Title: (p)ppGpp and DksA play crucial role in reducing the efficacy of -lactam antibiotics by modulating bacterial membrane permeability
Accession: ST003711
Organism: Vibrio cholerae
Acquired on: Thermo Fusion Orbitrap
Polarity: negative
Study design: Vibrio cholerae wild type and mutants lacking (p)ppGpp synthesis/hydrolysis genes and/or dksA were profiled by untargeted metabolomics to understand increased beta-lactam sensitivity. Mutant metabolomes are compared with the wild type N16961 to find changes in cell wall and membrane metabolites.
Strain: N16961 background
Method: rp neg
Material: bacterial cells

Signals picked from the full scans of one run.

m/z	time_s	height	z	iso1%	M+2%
88.0038	164	1.2e4	-	-	-
389.0030	164	1.1e4	-	-	-
342.9974	164	9.6e3	-	-	-
106.9435	164	4.3e3	-	-	-
404.1313	164	4.0e3	-	-	-
240.9288	164	3.8e3	-	-	-
428.9584	164	3.8e3	-	-	-
130.0872	164	3.5e3	-	-	-
159.8938	164	3.4e3	-	-	-
138.9067	164	2.7e3	-	-	-
276.0177	166	1.9e4	-	-	-
91.0144	166	1.7e4	-	-	-
278.0182	166	8.9e3	-	-	-
155.0097	166	4.1e3	-	-	-
224.8270	166	3.8e3	-	-	-
130.9440	166	2.9e3	-	-	-
146.9437	166	2.5e3	-	-	-
88.9879	168	1.2e4	-	-	-
232.9446	168	4.6e3	-	-	-
456.9904	168	4.4e3	-	-	-
297.0861	168	3.4e3	-	-	-
246.9654	168	3.3e3	-	-	-
199.0976	168	3.2e3	-	-	-
112.0232	168	3.0e3	-	-	-
324.8809	169	5.9e3	-	-	-
94.9948	169	3.2e3	-	-	-
336.8907	169	2.9e3	-	-	-
410.8125	169	2.6e3	-	-	-
200.0565	171	7.4e3	-	-	-
124.0402	171	6.1e3	-	-	-
327.9214	171	5.1e3	-	-	-
136.8942	171	4.5e3	-	-	-
286.9084	171	4.5e3	-	-	-
507.8760	171	3.3e3	-	-	-
263.8557	171	3.3e3	-	-	-
174.0230	173	1.4e4	-	-	-
242.0105	173	9.9e3	-	-	-
196.9438	173	5.1e3	-	-	-
234.8559	173	4.7e3	-	-	-
140.0351	173	3.9e3	-	-	-
437.8483	173	3.7e3	-	-	-
257.9189	173	3.2e3	-	-	-
395.8647	173	2.3e3	-	-	-
321.0495	175	9.5e3	-	-	-
259.0010	175	6.0e3	-	-	-
115.0147	175	5.5e3	-	-	-
376.0666	175	4.7e3	-	-	-
191.9305	175	4.6e3	-	-	-
155.0712	175	3.9e3	-	-	-
218.8761	175	2.4e3	-	-	-
146.9232	177	2.7e4	-	-	-
279.0600	177	5.8e3	-	-	-
363.8931	177	5.3e3	-	-	-
307.8959	177	4.4e3	-	-	-
223.9022	177	4.4e3	-	-	-
161.8756	177	3.7e3	-	-	-
244.8846	177	3.5e3	-	-	-
217.8501	177	3.4e3	-	-	-
201.0381	178	1.8e4	-	-	-
103.0399	178	1.7e4	-	-	-
245.8950	178	1.2e4	-	-	-
162.9824	178	1.0e4	-	-	-
218.0282	178	8.7e3	-	-	-
167.8366	178	6.3e3	-	-	-
391.8880	178	4.4e3	-	-	-
350.0762	178	4.2e3	-	-	-
169.0869	178	3.5e3	-	-	-
171.0063	178	3.3e3	-	-	-
74.0246	178	3.2e3	-	-	-
322.8868	178	2.9e3	-	-	-
420.8685	178	2.4e3	-	-	-
289.1044	180	2.0e4	-	-	-
263.8896	180	6.2e3	-	-	-
222.8299	180	5.5e3	-	-	-
311.8750	180	5.2e3	-	-	-
205.0354	180	4.0e3	-	-	-
511.7927	180	3.8e3	-	-	-
325.0655	180	3.7e3	-	-	-
244.9856	180	3.4e3	-	-	-
314.8522	180	2.6e3	-	-	-
252.9968	182	1.5e4	-	-	-
90.9954	182	1.2e4	-	-	-
215.8869	182	1.1e4	-	-	-
281.9502	182	1.1e4	-	-	-
261.8925	182	9.2e3	-	-	-
225.9157	182	8.8e3	-	-	-
253.8608	182	7.1e3	-	-	-
271.9212	182	6.8e3	-	-	-
235.9446	182	5.8e3	-	-	-
217.8840	182	5.8e3	-	-	-
443.8310	182	5.3e3	-	-	-
313.8720	182	4.2e3	-	-	-
421.8837	184	1.0e4	-	-	-
655.1091	184	7.1e3	-	-	-
664.0566	184	5.4e3	-	-	-
395.9087	184	4.5e3	-	-	-
247.8849	184	3.5e3	-	-	-
201.1133	184	3.4e3	-	-	-
377.0055	184	3.2e3	-	-	-
258.9161	185	2.3e4	-	-	-
633.1272	185	2.1e4	-	-	-
224.8270	185	4.9e3	-	-	-
296.9477	185	3.9e3	-	-	-
176.9602	185	2.6e3	-	-	-
321.9043	185	2.4e3	-	-	-
246.9265	187	3.1e3	-	-	-
161.0455	189	1.2e4	-	-	-
178.9489	189	5.5e3	-	-	-
208.9367	189	5.1e3	-	-	-
327.8593	189	4.7e3	-	-	-
556.8162	189	3.9e3	-	-	-
303.8962	189	3.1e3	-	-	-
335.8911	191	1.9e4	-	-	-
218.0493	191	9.4e3	-	-	-
220.1469	191	6.8e3	-	-	-
91.2349	191	6.4e3	-	-	-
231.9436	191	6.0e3	-	-	-
114.9896	191	5.9e3	-	-	-
181.9174	191	5.1e3	-	-	-
191.9295	191	4.5e3	-	-	-
192.9589	191	4.4e3	-	-	-
261.8134	191	3.7e3	-	-	-
342.8248	191	3.3e3	-	-	-
135.0309	191	3.1e3	-	-	-
228.9635	191	3.1e3	-	-	-
183.9131	191	2.4e3	-	-	-
146.9613	192	1.3e4	-	-	-
160.9760	192	9.7e3	-	-	-
337.0444	192	7.1e3	-	-	-
159.1026	192	5.8e3	-	-	-
266.8509	192	4.6e3	-	-	-
232.9148	192	4.6e3	-	-	-
304.9140	192	4.4e3	-	-	-
159.8937	192	4.1e3	-	-	-
292.8702	192	4.0e3	-	-	-
88.0120	192	4.0e3	-	-	-
286.9124	192	3.2e3	-	-	-
309.8701	192	2.6e3	-	-	-
297.9008	194	7.1e3	-	-	-
334.8803	194	4.7e3	-	-	-
203.8444	194	4.1e3	-	-	-
128.8779	194	3.6e3	-	-	-
330.8993	194	3.5e3	-	-	-
414.7894	194	3.2e3	-	-	-
189.8706	196	7.9e3	-	-	-
219.8627	196	7.8e3	-	-	-
73.0293	196	4.9e3	-	-	-
263.9556	196	4.1e3	-	-	-
324.8464	196	3.8e3	-	-	-
190.8883	196	3.2e3	-	-	-
146.9232	198	2.2e4	-	-	-
209.8338	198	1.7e4	-	-	-
117.9357	198	4.2e3	-	-	-
155.0712	198	3.9e3	-	-	-
437.8315	198	3.9e3	-	-	-
365.8494	198	3.8e3	-	-	-
165.8439	198	3.5e3	-	-	-
141.0192	198	3.4e3	-	-	-
209.9269	198	3.1e3	-	-	-
123.0198	198	2.6e3	-	-	-
125.0355	200	8.1e3	-	-	-
114.9896	200	7.6e3	-	-	-
396.8913	200	5.7e3	-	-	-
244.9855	200	4.9e3	-	-	-
228.9048	200	4.9e3	-	-	-
135.0311	200	4.6e3	-	-	-
257.9549	200	3.8e3	-	-	-
453.0666	200	3.4e3	-	-	-
257.9192	200	2.9e3	-	-	-
410.0972	201	7.0e3	-	-	-
511.8531	201	6.0e3	-	-	-
169.8336	201	5.5e3	-	-	-
385.8682	201	3.6e3	-	-	-
269.9066	201	3.4e3	-	-	-
177.8447	201	3.2e3	-	-	-
268.8479	201	2.7e3	-	-	-
439.8886	203	8.5e3	-	-	-
375.8437	203	7.1e3	-	-	-
392.8685	203	5.7e3	-	-	-
248.8872	203	4.9e3	-	-	-
217.8501	203	4.4e3	-	-	-
211.9145	203	4.2e3	-	-	-
437.8485	203	3.5e3	-	-	-
213.0381	205	1.7e4	-	-	-
394.8910	205	1.3e4	-	-	-
443.8656	205	9.9e3	-	-	-
232.8588	205	8.3e3	-	-	-
343.8937	205	6.9e3	-	-	-
323.9095	205	5.5e3	-	-	-
388.8740	205	3.2e3	-	-	-
126.0195	205	3.0e3	-	-	-
247.9239	205	2.6e3	-	-	-
91.0142	207	1.6e4	-	-	-
144.9432	207	7.4e3	-	-	-
411.8812	207	7.4e3	-	-	-
311.1000	207	5.0e3	-	-	-
433.8369	207	4.3e3	-	-	-
199.0976	207	3.2e3	-	-	-
188.8614	207	3.2e3	-	-	-
257.0781	208	2.0e4	-	-	-
